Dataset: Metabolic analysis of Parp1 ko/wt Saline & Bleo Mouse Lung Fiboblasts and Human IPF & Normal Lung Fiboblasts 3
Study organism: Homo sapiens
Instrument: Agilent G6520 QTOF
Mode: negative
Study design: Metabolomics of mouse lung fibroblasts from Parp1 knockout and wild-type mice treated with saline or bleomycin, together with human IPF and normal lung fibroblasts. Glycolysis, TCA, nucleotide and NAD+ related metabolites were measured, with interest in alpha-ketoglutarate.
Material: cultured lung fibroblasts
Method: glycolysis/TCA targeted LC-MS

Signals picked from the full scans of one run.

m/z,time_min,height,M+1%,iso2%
192.957,12.62,5.7e2,-,-
116.072,12.62,5.4e2,-,-
158.081,12.62,5.3e2,-,-
255.821,12.65,5.3e2,-,-
223.021,12.67,8.3e2,-,-
156.989,12.67,8.2e2,-,-
142.020,12.70,8.3e2,-,-
269.247,12.70,6.0e2,-,-
152.938,12.72,9.4e2,-,-
305.023,12.72,7.6e2,-,-
276.048,12.74,9.5e2,-,-
325.012,12.74,6.5e2,-,-
1063.018,12.75,6.7e2,-,-
199.169,12.75,6.3e2,-,-
199.804,12.75,6.0e2,-,-
253.216,12.77,8.1e2,-,-
271.154,12.77,5.7e2,-,-
136.931,12.79,6.3e2,-,-
262.060,12.79,5.1e2,-,-
130.087,12.79,5.1e2,-,-
470.252,12.80,5.8e2,-,-
208.070,12.82,9.8e2,-,-
1080.008,12.82,7.6e2,-,-
286.910,12.82,7.2e2,-,-
729.000,12.82,5.7e2,-,-
472.246,12.82,5.6e2,-,-
160.841,12.84,7.3e2,-,-
177.034,12.84,6.2e2,-,-
279.230,12.84,5.7e2,-,-
194.903,12.87,9.6e2,-,-
121.034,12.87,8.7e2,-,-
316.061,12.87,6.1e2,-,-
709.937,12.87,5.2e2,-,-
329.090,12.89,5.0e2,-,-
116.928,12.90,6.3e2,-,-
250.044,12.92,6.3e2,-,-
330.920,12.92,4.9e2,-,-
978.971,12.94,4.9e2,-,-
253.218,12.95,6.1e2,-,-
263.051,12.97,1.0e3,-,-
258.920,12.97,5.1e2,-,-
94.925,12.99,7.0e2,-,-
137.891,12.99,6.5e2,-,-
173.957,13.00,8.6e2,-,-
192.067,13.00,7.0e2,-,-
174.953,13.02,5.5e2,-,-
257.819,13.04,7.5e2,-,-
174.988,13.04,5.7e2,-,-
116.072,13.04,5.2e2,-,-
142.020,13.05,7.7e2,-,-
138.021,13.05,5.3e2,-,-
269.243,13.05,5.1e2,-,-
235.178,13.07,7.1e2,-,-
223.025,13.07,6.0e2,-,-
487.283,13.07,5.6e2,-,-
121.030,13.09,1.0e3,-,-
250.038,13.10,6.8e2,-,-
199.803,13.10,6.1e2,-,-
262.062,13.12,5.4e2,-,-
192.957,13.14,7.3e2,-,-
130.087,13.15,5.8e2,-,-
417.071,13.15,5.7e2,-,-
253.216,13.20,9.6e2,-,-
299.004,13.22,8.7e2,-,-
132.900,13.23,6.0e2,-,-
693.970,13.23,5.5e2,-,-
1176.232,13.30,9.8e2,43,-
305.020,13.30,9.8e2,-,-
728.989,13.30,6.9e2,-,-
978.976,13.30,6.6e2,-,-
138.018,13.30,5.9e2,-,-
882.022,13.30,5.8e2,-,-
223.020,13.32,7.8e2,-,-
940.001,13.32,6.3e2,-,-
1007.992,13.33,7.0e2,-,-
709.939,13.33,6.4e2,-,-
1034.985,13.33,5.6e2,-,-
470.246,13.37,5.9e2,-,-
271.085,13.40,4.9e2,-,-
195.031,13.42,9.2e2,-,-
856.979,13.42,8.0e2,-,-
208.068,13.42,6.3e2,-,-
174.988,13.42,5.8e2,-,-
305.020,13.43,1.0e3,-,-
325.021,13.43,7.0e2,-,-
909.053,13.43,6.9e2,-,-
1080.007,13.43,6.4e2,-,-
137.890,13.43,6.1e2,-,-
581.952,13.45,8.2e2,-,-
116.070,13.45,7.5e2,-,-
199.805,13.45,5.7e2,-,-
262.060,13.45,5.6e2,-,-
209.934,13.47,4.9e2,-,-
250.036,13.50,7.6e2,-,-
1079.994,13.52,6.0e2,-,-
253.220,13.52,5.5e2,-,-
1008.008,13.52,5.0e2,-,-
142.017,13.53,8.1e2,-,-
258.919,13.55,7.5e2,-,-
316.060,13.55,7.1e2,-,-
